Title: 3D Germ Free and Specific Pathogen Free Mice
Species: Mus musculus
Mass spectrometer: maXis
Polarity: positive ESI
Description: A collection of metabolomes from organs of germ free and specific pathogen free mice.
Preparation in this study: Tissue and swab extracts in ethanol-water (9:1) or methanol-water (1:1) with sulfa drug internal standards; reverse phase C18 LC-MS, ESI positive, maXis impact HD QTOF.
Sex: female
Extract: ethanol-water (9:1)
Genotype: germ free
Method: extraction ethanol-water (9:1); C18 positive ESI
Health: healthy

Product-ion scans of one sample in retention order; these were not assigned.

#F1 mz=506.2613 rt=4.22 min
86.105, 357
110.076, 426
148.065, 223
155.087, 238
156.082, 307
185.168, 280
198.124, 180
201.126, 999
202.130, 224
213.162, 295
227.117, 194
229.121, 208
248.124, 200
284.134, 278
311.209, 183
367.174, 264
408.222, 194
479.257, 259

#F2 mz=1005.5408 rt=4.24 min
101.079, 77
248.126, 107
374.239, 79
447.300, 133
475.294, 104
526.196, 95
531.250, 999
532.257, 206
533.260, 78
572.349, 108
609.319, 79
631.765, 88
694.320, 260
694.381, 96
695.312, 96
883.486, 82
926.534, 80
1005.540, 430

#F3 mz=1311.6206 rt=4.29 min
145.055, 203
163.064, 215
205.073, 999
301.091, 190
337.116, 549
339.088, 157
421.343, 621
439.354, 456
439.412, 157
440.361, 178
457.366, 356
458.369, 262
597.375, 160
616.383, 250
633.397, 249
651.417, 158
653.419, 155
811.512, 207

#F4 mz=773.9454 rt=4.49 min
126.030, 93
178.097, 86
186.100, 91
187.108, 86
247.146, 80
255.066, 104
356.264, 87
462.270, 333
479.224, 85
480.278, 999
481.278, 298
482.277, 155
497.352, 86
498.286, 364
499.294, 88
514.282, 91
516.294, 168
571.719, 93

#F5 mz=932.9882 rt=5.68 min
135.119, 603
162.062, 518
186.111, 556
226.080, 528
273.073, 528
406.348, 509
425.384, 490
477.180, 669
479.040, 575
609.652, 518
617.405, 688
705.931, 500
751.222, 584
786.928, 990
859.461, 547
859.955, 500
903.868, 556
932.998, 999

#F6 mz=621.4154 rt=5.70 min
177.140, 111
190.168, 111
217.200, 111
293.117, 149
304.088, 115
306.213, 124
336.181, 120
382.327, 118
397.215, 141
424.387, 120
427.324, 109
444.238, 139
447.323, 111
465.301, 111
475.328, 111
487.264, 149
559.285, 118
621.416, 999

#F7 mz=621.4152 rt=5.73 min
91.048, 139
144.981, 141
161.132, 118
173.100, 139
184.971, 122
213.124, 135
217.030, 137
296.144, 176
337.206, 141
342.108, 122
395.182, 139
397.941, 116
412.373, 126
413.205, 120
413.698, 126
416.761, 118
463.245, 153
621.415, 999

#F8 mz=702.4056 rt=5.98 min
110.078, 138
142.947, 177
222.935, 136
286.930, 167
287.182, 128
289.133, 148
333.179, 999
334.194, 255
347.986, 132
361.176, 134
430.231, 136
431.266, 132
458.495, 165
474.264, 146
525.285, 130
577.732, 144
587.339, 157
588.340, 239

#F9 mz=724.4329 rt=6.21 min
100.954, 80
104.115, 89
110.076, 91
149.015, 86
227.170, 91
245.150, 123
292.268, 83
300.119, 104
432.323, 92
437.102, 101
437.193, 999
438.199, 354
439.201, 131
439.240, 113
517.825, 100
522.195, 86
542.763, 92
678.610, 104

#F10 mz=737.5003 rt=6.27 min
106.043, 111
123.085, 119
151.012, 97
187.153, 105
317.690, 86
333.093, 107
358.247, 97
361.184, 89
407.166, 90
412.962, 100
420.693, 118
437.195, 352
438.202, 97
449.836, 86
486.272, 95
610.988, 86
641.289, 94
737.503, 999

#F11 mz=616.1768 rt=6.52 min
95.094, 115
201.127, 109
205.133, 105
221.129, 127
305.105, 113
369.111, 117
374.235, 125
427.152, 117
442.334, 121
462.971, 131
492.271, 123
500.113, 113
543.164, 119
557.158, 373
558.181, 265
573.145, 125
614.183, 207
616.175, 999

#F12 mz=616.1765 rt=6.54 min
101.054, 78
135.124, 61
146.060, 68
227.044, 62
256.075, 56
320.175, 57
337.117, 81
361.195, 56
361.267, 61
376.210, 60
397.182, 58
427.678, 57
502.239, 58
528.282, 67
557.162, 418
558.163, 158
614.177, 122
616.174, 999

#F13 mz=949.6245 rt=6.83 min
104.114, 92
273.222, 80
434.240, 82
459.246, 192
460.238, 80
478.313, 84
496.339, 999
497.340, 369
498.348, 271
515.919, 86
518.321, 483
519.317, 263
521.334, 133
534.294, 84
576.277, 102
616.165, 102
619.312, 96
625.402, 94

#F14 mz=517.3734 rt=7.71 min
70.068, 135
85.075, 279
115.014, 173
117.106, 173
118.927, 169
126.080, 144
177.056, 161
184.080, 152
218.071, 144
250.142, 156
321.233, 169
390.250, 258
393.170, 147
448.257, 144
448.312, 142
449.171, 176
499.186, 144
517.372, 999

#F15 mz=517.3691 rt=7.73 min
107.089, 119
117.098, 301
184.080, 122
203.182, 140
217.057, 129
237.109, 122
284.182, 117
329.205, 145
372.242, 138
379.201, 170
389.248, 172
434.215, 207
439.316, 117
447.290, 140
449.166, 133
481.223, 119
488.318, 209
517.369, 999

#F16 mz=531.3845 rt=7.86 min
146.818, 72
147.088, 58
177.058, 64
191.010, 71
200.907, 58
205.142, 66
223.016, 71
233.885, 60
247.171, 71
288.207, 58
297.244, 59
341.296, 58
382.992, 65
438.176, 64
471.389, 61
473.216, 60
473.295, 101
531.385, 999

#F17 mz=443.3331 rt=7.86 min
81.077, 96
97.072, 106
105.079, 132
116.990, 118
118.094, 130
139.046, 98
151.078, 98
151.110, 126
165.088, 102
181.120, 126
192.034, 130
194.119, 98
208.133, 120
298.197, 124
313.112, 98
321.176, 104
441.317, 128
443.332, 999

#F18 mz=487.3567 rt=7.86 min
85.071, 121
126.056, 121
165.942, 147
169.101, 125
172.061, 190
172.092, 141
179.122, 119
207.239, 106
240.100, 119
262.084, 115
281.161, 132
323.185, 128
380.254, 130
383.292, 106
423.173, 108
431.221, 112
484.898, 119
487.359, 999

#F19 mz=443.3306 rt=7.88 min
139.046, 119
159.125, 144
172.037, 94
173.099, 130
181.128, 128
201.139, 103
206.948, 114
210.976, 114
223.099, 144
231.064, 130
266.898, 96
315.064, 112
323.149, 101
330.209, 98
353.141, 128
386.162, 94
403.165, 91
443.336, 999

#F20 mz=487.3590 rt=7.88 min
84.895, 70
140.930, 69
142.088, 101
164.147, 73
164.938, 86
176.997, 70
179.138, 84
186.920, 86
191.101, 125
194.130, 70
251.109, 79
265.092, 78
286.136, 96
351.272, 70
414.706, 76
422.682, 84
446.248, 70
487.359, 999

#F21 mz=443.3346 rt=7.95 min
94.079, 59
101.070, 86
150.139, 143
181.123, 78
190.983, 79
192.108, 89
205.085, 73
208.136, 61
209.115, 53
220.851, 57
226.150, 74
227.146, 53
279.158, 56
305.081, 64
343.330, 56
436.962, 66
441.297, 64
443.332, 999

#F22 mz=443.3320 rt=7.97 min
107.092, 87
125.098, 90
162.136, 84
164.134, 101
174.085, 82
177.101, 97
181.132, 79
213.111, 89
215.105, 93
226.153, 78
251.071, 112
285.158, 84
309.241, 108
318.219, 111
355.217, 84
439.296, 98
441.274, 81
443.333, 999

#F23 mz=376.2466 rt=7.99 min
79.062, 247
115.972, 114
117.089, 101
119.091, 100
135.128, 124
143.090, 296
153.098, 108
175.147, 148
179.072, 108
189.127, 109
201.080, 103
203.185, 178
205.105, 101
215.181, 117
243.220, 135
264.121, 209
316.228, 210
376.246, 999

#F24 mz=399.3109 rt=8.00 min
91.065, 107
93.081, 89
111.013, 82
119.092, 126
131.018, 86
137.068, 90
141.079, 103
143.088, 81
158.109, 84
184.083, 110
213.165, 93
229.161, 103
285.115, 114
296.292, 96
317.242, 95
325.025, 82
397.340, 166
399.308, 999

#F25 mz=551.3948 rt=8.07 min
132.012, 91
157.106, 87
206.127, 82
234.152, 140
243.142, 325
263.256, 77
319.196, 77
326.157, 78
374.258, 999
374.760, 360
374.947, 92
375.256, 82
376.257, 88
377.210, 99
387.228, 86
535.135, 92
548.326, 104
549.323, 133

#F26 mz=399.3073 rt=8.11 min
83.090, 89
131.006, 82
147.134, 98
175.106, 123
231.139, 83
285.106, 83
295.830, 120
296.288, 150
335.154, 92
343.230, 92
357.123, 79
357.232, 101
369.138, 94
370.388, 101
379.321, 183
397.225, 79
397.299, 94
399.309, 999

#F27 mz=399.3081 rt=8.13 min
81.081, 115
105.081, 129
107.090, 114
112.996, 112
123.121, 129
135.090, 112
153.076, 92
169.098, 121
177.027, 94
199.027, 110
207.177, 106
216.065, 100
217.054, 110
285.110, 152
341.182, 117
345.244, 98
397.236, 150
399.308, 999

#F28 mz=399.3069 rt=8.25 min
77.046, 145
95.094, 105
105.079, 120
113.102, 122
121.102, 124
121.126, 111
122.075, 99
147.122, 113
194.119, 103
237.216, 109
245.875, 122
254.281, 109
264.852, 118
296.288, 105
311.299, 193
332.093, 103
395.210, 124
399.306, 999

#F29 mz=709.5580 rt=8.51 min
292.839, 25
309.912, 28
335.184, 26
348.784, 34
351.252, 53
353.267, 999
353.322, 30
354.269, 248
363.280, 29
375.086, 25
377.259, 35
378.331, 40
379.282, 708
380.285, 244
380.341, 27
381.293, 40
707.416, 32
707.516, 25

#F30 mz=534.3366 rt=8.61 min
189.076, 70
212.802, 92
219.170, 69
222.111, 77
225.036, 75
227.218, 81
333.243, 74
340.191, 96
341.325, 78
349.661, 69
350.713, 94
362.201, 70
422.211, 447
423.216, 101
447.037, 75
471.302, 75
477.302, 79
534.342, 999
